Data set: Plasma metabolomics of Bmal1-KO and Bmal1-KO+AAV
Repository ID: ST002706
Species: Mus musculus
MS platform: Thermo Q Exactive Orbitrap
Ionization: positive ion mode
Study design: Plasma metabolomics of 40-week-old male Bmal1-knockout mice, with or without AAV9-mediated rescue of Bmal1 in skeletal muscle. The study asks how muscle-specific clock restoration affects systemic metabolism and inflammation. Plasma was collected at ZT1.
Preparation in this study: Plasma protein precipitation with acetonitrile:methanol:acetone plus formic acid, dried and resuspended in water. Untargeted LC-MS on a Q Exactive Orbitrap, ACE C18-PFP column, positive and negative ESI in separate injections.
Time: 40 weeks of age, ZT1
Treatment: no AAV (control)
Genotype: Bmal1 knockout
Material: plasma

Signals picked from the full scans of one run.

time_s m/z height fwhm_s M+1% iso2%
401 150.049 1.4e5 3 - -
401 147.546 1.3e5 2 - -
401 202.107 1.2e5 2 - -
402 159.054 2.1e5 2 - -
402 217.105 9.4e5 3 8 -
402 195.122 7.5e5 3 8 -
402 240.180 5.9e5 3 12 -
402 257.146 1.6e5 5 - -
402 145.086 1.1e5 3 - -
402 196.042 1.0e5 2 - -
403 302.170 1.6e5 2 19 -
403 240.120 2.8e5 3 12 -
403 224.110 2.7e5 3 14 -
403 221.091 2.3e5 3 12 -
403 294.115 1.9e5 3 17 -
403 365.154 1.8e5 2 15 -
404 291.097 1.8e5 3 17 -
404 219.098 1.2e5 2 - -
404 122.547 4.6e5 2 - -
405 137.046 2.7e5 2 - -
405 437.174 1.5e5 2 21 -
405 320.096 3.3e5 2 15 -
405 298.114 3.0e5 4 14 -
405 168.065 2.4e5 2 9 -
405 336.069 1.7e5 2 12 -
405 166.072 1.1e5 2 - -
405 344.097 1.1e5 2 16 -
406 250.093 7.2e5 2 11 -
406 340.102 1.4e5 3 18 -
406 106.065 4.1e5 3 - -
406 171.112 1.3e5 3 - -
407 144.102 1.2e5 4 - -
407 98.512 8.7e5 173 - -
407 367.149 1.8e5 3 17 -
407 152.056 1.3e5 2 - -
408 202.143 2.5e5 2 10 -
408 305.085 2.0e5 2 11 -
408 100.112 1.8e5 3 8 -
408 151.061 1.7e5 2 - -
408 321.059 1.1e5 2 - -
